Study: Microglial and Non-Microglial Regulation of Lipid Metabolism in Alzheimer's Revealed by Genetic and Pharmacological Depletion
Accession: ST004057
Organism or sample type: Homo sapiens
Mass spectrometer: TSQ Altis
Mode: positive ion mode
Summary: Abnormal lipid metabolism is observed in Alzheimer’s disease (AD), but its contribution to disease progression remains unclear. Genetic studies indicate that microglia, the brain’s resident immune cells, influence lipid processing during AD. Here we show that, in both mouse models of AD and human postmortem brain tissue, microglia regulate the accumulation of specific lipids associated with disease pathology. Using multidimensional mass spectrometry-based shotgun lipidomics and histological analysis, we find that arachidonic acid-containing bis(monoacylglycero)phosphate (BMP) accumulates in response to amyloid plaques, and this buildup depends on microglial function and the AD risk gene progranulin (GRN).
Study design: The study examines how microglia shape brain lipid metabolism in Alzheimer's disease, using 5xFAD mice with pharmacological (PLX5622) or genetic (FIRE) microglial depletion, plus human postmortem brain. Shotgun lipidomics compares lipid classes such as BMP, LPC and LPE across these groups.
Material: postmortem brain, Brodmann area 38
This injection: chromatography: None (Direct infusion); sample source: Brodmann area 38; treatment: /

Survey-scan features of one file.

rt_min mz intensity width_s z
0.82 427.3 1.1e5 4 -
0.82 539.3 1.1e5 10 -
0.82 401.2 1.0e5 7 -
0.82 481.1 9.8e4 9 -
0.82 504.3 8.6e4 4 -
0.82 511.4 8.0e4 3 -
0.82 444.0 7.8e4 5 -
0.82 411.1 7.7e4 4 -
0.82 429.2 7.4e4 4 -
0.82 402.7 6.0e4 6 -
0.82 424.3 5.9e4 6 -
0.82 384.2 5.0e4 9 -
0.82 498.6 4.1e4 2 -
0.83 582.9 1.3e5 9 -
0.83 240.0 1.2e5 7 -
0.83 248.1 1.0e5 4 -
0.83 288.2 8.6e4 3 -
0.83 515.7 5.7e4 9 -
0.84 352.2 1.3e5 14 -
0.84 200.2 1.1e5 7 -
0.84 515.2 1.1e5 7 -
0.84 494.2 9.0e4 9 -
0.84 465.2 8.7e4 11 -
0.84 498.2 8.0e4 8 -
0.84 514.4 6.7e4 8 -
0.84 436.4 5.5e4 5 -
0.84 455.8 3.8e4 6 -
0.86 555.2 1.1e5 10 -
0.87 554.5 1.3e5 5 -
0.87 463.2 1.2e5 5 -
0.87 486.3 1.0e5 6 -
0.87 392.1 9.8e4 6 -
0.87 473.2 8.8e4 5 -
0.87 471.2 8.5e4 8 -
0.87 485.2 8.2e4 6 -
0.87 432.2 6.8e4 4 -
0.87 427.0 6.1e4 4 -
0.87 460.1 6.1e4 9 -
0.87 430.1 6.0e4 4 -
0.87 410.9 5.9e4 4 -
0.87 465.5 4.0e4 3 -
0.88 228.0 1.3e5 7 -
0.88 567.8 1.3e5 3 -
0.88 404.2 1.3e5 8 -
0.88 477.2 1.3e5 3 -
0.88 525.8 1.3e5 7 -
0.88 416.2 1.2e5 5 -
0.88 503.4 1.2e5 4 -
0.88 341.1 1.2e5 6 1
0.88 441.2 1.0e5 9 -
0.88 420.2 1.0e5 3 -
0.88 389.2 1.0e5 3 -
0.88 394.2 9.9e4 13 -
0.88 457.2 9.2e4 3 -
0.88 447.2 8.9e4 3 -
0.88 478.2 8.5e4 4 -
0.88 453.2 8.1e4 3 -
0.88 403.1 7.6e4 3 -
0.88 357.4 7.5e4 6 -
0.88 362.2 7.3e4 8 -
0.88 412.1 6.9e4 7 -
0.88 475.2 6.9e4 3 -
0.88 454.3 6.8e4 5 -
0.88 443.0 6.7e4 3 -
0.88 474.2 6.4e4 9 -
0.88 496.9 5.8e4 10 -
0.88 410.1 5.7e4 4 -
0.88 446.2 5.1e4 4 -
0.88 417.6 5.0e4 5 -
0.88 485.0 5.0e4 4 -
0.88 358.1 4.9e4 5 -
0.90 272.1 1.2e5 5 -
0.90 298.1 1.2e5 5 -
0.90 501.6 9.7e4 5 -
0.90 371.2 9.6e4 4 -
0.90 459.2 9.1e4 3 -
0.90 484.3 9.1e4 4 -
0.90 540.2 8.9e4 9 -
0.90 530.9 7.2e4 6 -
0.90 390.2 7.0e4 4 -
0.90 462.2 5.9e4 4 -
0.90 397.9 4.4e4 3 -
0.90 384.5 2.9e4 5 -
0.90 437.9 2.4e4 10 -
0.91 497.3 1.1e5 7 -
0.91 495.3 9.2e4 4 -
0.91 542.5 7.9e4 2 -
0.91 487.3 7.4e4 4 -
0.91 499.1 7.3e4 4 -
0.91 386.1 4.8e4 10 -
0.92 320.1 1.3e5 6 -
0.92 464.3 8.7e4 7 -
0.92 489.2 8.6e4 9 -
0.92 256.1 7.7e4 5 -
0.92 501.2 7.1e4 6 -
0.94 346.1 9.2e4 4 -
0.96 411.0 1.3e5 3 -
0.96 554.3 9.1e4 3 -
0.96 450.3 8.6e4 4 -
0.96 374.1 7.1e4 4 -
0.98 561.2 1.2e5 3 -
0.98 517.3 8.7e4 3 -
0.98 447.2 3.8e4 4 -
